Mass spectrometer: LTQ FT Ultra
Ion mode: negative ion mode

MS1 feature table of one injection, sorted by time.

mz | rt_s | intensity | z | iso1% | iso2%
353.125 | 630 | 1.3e4 | - | - | -
385.151 | 630 | 1.1e4 | - | - | -
454.180 | 630 | 8.0e3 | - | - | -
408.139 | 630 | 7.0e3 | - | - | -
419.172 | 631 | 8.8e3 | - | - | -
482.175 | 631 | 8.0e3 | - | - | -
470.175 | 631 | 6.9e3 | - | - | -
439.161 | 633 | 3.8e4 | - | - | -
509.167 | 633 | 2.6e4 | - | - | -
393.119 | 633 | 2.1e4 | - | - | -
551.178 | 633 | 1.4e4 | - | - | -
463.125 | 633 | 1.3e4 | - | - | -
595.204 | 633 | 1.0e4 | - | - | -
597.219 | 633 | 7.9e3 | - | - | -
451.161 | 635 | 3.4e4 | - | - | -
447.130 | 635 | 1.2e4 | - | - | -
814.425 | 635 | 1.1e4 | - | - | -
565.157 | 635 | 9.5e3 | - | - | -
494.175 | 635 | 7.4e3 | - | - | -
412.170 | 635 | 6.8e3 | - | - | -
407.135 | 638 | 2.5e4 | - | - | -
479.157 | 638 | 2.5e4 | - | - | -
407.099 | 638 | 9.8e3 | - | - | -
351.109 | 638 | 9.4e3 | - | - | -
477.141 | 640 | 1.4e4 | - | - | -
461.146 | 640 | 1.1e4 | - | - | -
607.167 | 640 | 6.9e3 | - | - | -
541.193 | 642 | 1.2e4 | - | - | -
555.209 | 644 | 1.1e4 | - | - | -
497.335 | 645 | 1.3e6 | 1 | 26 | 3
487.306 | 645 | 7.9e5 | 1 | 25 | 33
451.329 | 645 | 1.2e5 | 1 | 23 | -
565.322 | 645 | 1.0e5 | 1 | 20 | -
493.172 | 645 | 2.4e4 | - | - | -
495.188 | 645 | 2.2e4 | - | - | -
514.325 | 645 | 1.6e4 | - | - | -
221.005 | 645 | 1.6e4 | - | - | -
491.157 | 645 | 1.5e4 | - | - | -
814.397 | 645 | 1.3e4 | - | - | -
519.188 | 645 | 1.3e4 | - | - | -
513.198 | 645 | 1.2e4 | - | - | -
607.204 | 645 | 8.5e3 | - | - | -
485.203 | 645 | 8.3e3 | - | - | -
569.225 | 645 | 7.3e3 | - | - | -
424.170 | 645 | 7.1e3 | - | - | -
605.188 | 645 | 7.1e3 | - | - | -
523.183 | 647 | 2.1e4 | - | - | -
367.140 | 647 | 1.8e4 | - | - | -
337.130 | 647 | 8.7e3 | - | - | -
563.178 | 649 | 1.2e4 | - | - | -
519.151 | 649 | 9.1e3 | - | - | -
355.140 | 651 | 1.1e4 | - | - | -
411.166 | 652 | 2.4e4 | - | - | -
463.125 | 652 | 1.1e4 | 1 | 26 | -
471.188 | 652 | 1.0e4 | - | - | -
353.161 | 652 | 6.9e3 | - | - | -
496.191 | 652 | 6.8e3 | - | - | -
525.198 | 654 | 1.8e4 | - | - | -
379.140 | 654 | 1.7e4 | - | - | -
537.162 | 654 | 1.4e4 | - | - | -
581.188 | 654 | 1.1e4 | - | - | -
363.109 | 656 | 6.8e3 | - | - | -
567.209 | 658 | 1.1e4 | - | - | -
405.120 | 658 | 1.0e4 | - | - | -
547.183 | 658 | 8.6e3 | - | - | -
433.115 | 658 | 8.6e3 | - | - | -
377.125 | 659 | 1.0e4 | - | - | -
325.130 | 659 | 7.5e3 | - | - | -
443.193 | 659 | 7.0e3 | - | - | -
349.130 | 659 | 6.7e3 | - | - | -
453.177 | 661 | 3.0e4 | - | - | -
381.156 | 661 | 1.9e4 | - | - | -
425.182 | 661 | 1.8e4 | - | - | -
381.120 | 661 | 1.7e4 | - | - | -
365.125 | 661 | 1.6e4 | - | - | -
351.145 | 663 | 9.2e3 | - | - | -
609.220 | 663 | 8.9e3 | - | - | -
379.140 | 665 | 1.6e4 | - | - | -
553.193 | 666 | 1.4e4 | 1 | 28 | -
479.120 | 666 | 1.1e4 | 1 | 34 | -
394.159 | 666 | 7.6e3 | - | - | -
450.149 | 666 | 6.8e3 | - | - | -
221.000 | 668 | 1.1e4 | - | - | -
623.235 | 668 | 7.1e3 | - | - | -
427.198 | 668 | 6.7e3 | - | - | -
423.167 | 670 | 3.0e4 | - | - | -
435.167 | 670 | 2.6e4 | - | - | -
537.198 | 670 | 1.7e4 | 1 | 29 | -
565.193 | 670 | 1.3e4 | - | - | -
405.120 | 670 | 1.0e4 | - | - | -
461.146 | 670 | 9.8e3 | - | - | -
625.215 | 670 | 6.7e3 | - | - | -
481.172 | 672 | 2.8e4 | - | - | -
463.162 | 672 | 2.3e4 | - | - | -
419.135 | 672 | 1.5e4 | - | - | -
579.173 | 672 | 9.9e3 | - | - | -
611.235 | 672 | 7.2e3 | - | - | -
451.161 | 673 | 3.4e4 | 1 | 28 | -
455.193 | 673 | 1.4e4 | 1 | 31 | -
814.381 | 673 | 1.1e4 | - | - | -
